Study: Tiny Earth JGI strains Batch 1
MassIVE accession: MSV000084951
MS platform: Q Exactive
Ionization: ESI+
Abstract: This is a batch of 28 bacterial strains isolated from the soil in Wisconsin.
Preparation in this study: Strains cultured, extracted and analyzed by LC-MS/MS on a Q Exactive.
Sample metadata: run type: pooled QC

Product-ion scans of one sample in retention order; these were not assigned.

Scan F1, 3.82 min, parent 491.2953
strong (>30%): 70.067 229.159
medium (5-30%): 72.083 84.046 84.083 86.098 104.055 110.074 116.073 120.083 129.105 136.078 147.079 183.153 203.106 217.122 244.133 245.117

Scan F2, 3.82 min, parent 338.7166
strong (>30%): 70.067 86.098 136.064
medium (5-30%): 72.083 84.046 84.083 102.093 104.055 110.073 116.073 120.083 129.105 136.078 229.158 235.148 244.133
weak (<5%): 98.977 213.127

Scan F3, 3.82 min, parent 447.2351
strong (>30%): 70.067 229.159
medium (5-30%): 56.051 72.083 84.046 84.083 86.098 104.055 110.074 116.073 120.083 129.105 136.078 183.153 185.095 244.133
weak (<5%): 203.106 215.143

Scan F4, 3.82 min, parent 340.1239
strong (>30%): 70.067 86.098 136.064 229.158
medium (5-30%): 72.083 84.046 84.083 102.093 104.055 110.073 116.073 120.083 129.105 136.078 215.143 235.148 244.133 263.143

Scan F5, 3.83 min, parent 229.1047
strong (>30%): 70.067 86.098 136.078 181.100 197.131
medium (5-30%): 72.082 84.046 84.083 98.062 107.051 116.073 120.083 129.104 136.064 155.084 169.136 198.135 225.127

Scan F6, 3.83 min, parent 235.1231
strong (>30%): 70.067 86.098 136.078 181.100 197.132
medium (5-30%): 72.083 84.046 84.083 98.062 107.051 116.073 120.083 129.104 136.064 155.084 198.135 225.127 229.158

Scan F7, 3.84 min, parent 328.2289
strong (>30%): 70.067 86.098
medium (5-30%): 56.051 72.083 84.046 84.083 98.977 102.094 104.055 110.074 116.073 120.083 129.105 136.064 136.078 229.159
weak (<5%): 235.148 244.133

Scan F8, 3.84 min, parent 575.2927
strong (>30%): 70.067 110.074
medium (5-30%): 72.083 84.046 84.083 86.099 101.073 104.055 120.083 129.105 136.078 183.153 217.122 229.159 244.134 245.118 264.137 314.176

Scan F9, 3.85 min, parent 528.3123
strong (>30%): 70.067 229.159
medium (5-30%): 72.083 84.046 84.083 86.099 110.074 120.083 129.105 136.078 183.153 217.122 244.133 314.176
weak (<5%): 230.162 244.170 245.118 476.270

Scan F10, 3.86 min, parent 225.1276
strong (>30%): 70.067 86.098 136.078 181.100 197.132
medium (5-30%): 72.083 84.046 84.083 98.062 107.051 116.073 120.083 129.104 136.064 155.084 169.136 198.135 225.127

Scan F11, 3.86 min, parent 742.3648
strong (>30%): 70.067
medium (5-30%): 72.083 84.083 86.099 110.074 112.089 120.083 129.105 136.064 136.078 147.079 203.106 217.122 229.159 244.134 264.137 275.155 742.365

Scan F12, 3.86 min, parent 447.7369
strong (>30%): 70.067 229.159
medium (5-30%): 56.051 72.083 84.046 84.083 86.098 101.073 104.055 110.074 116.073 120.083 129.105 136.078 183.152 217.122 244.133 247.115
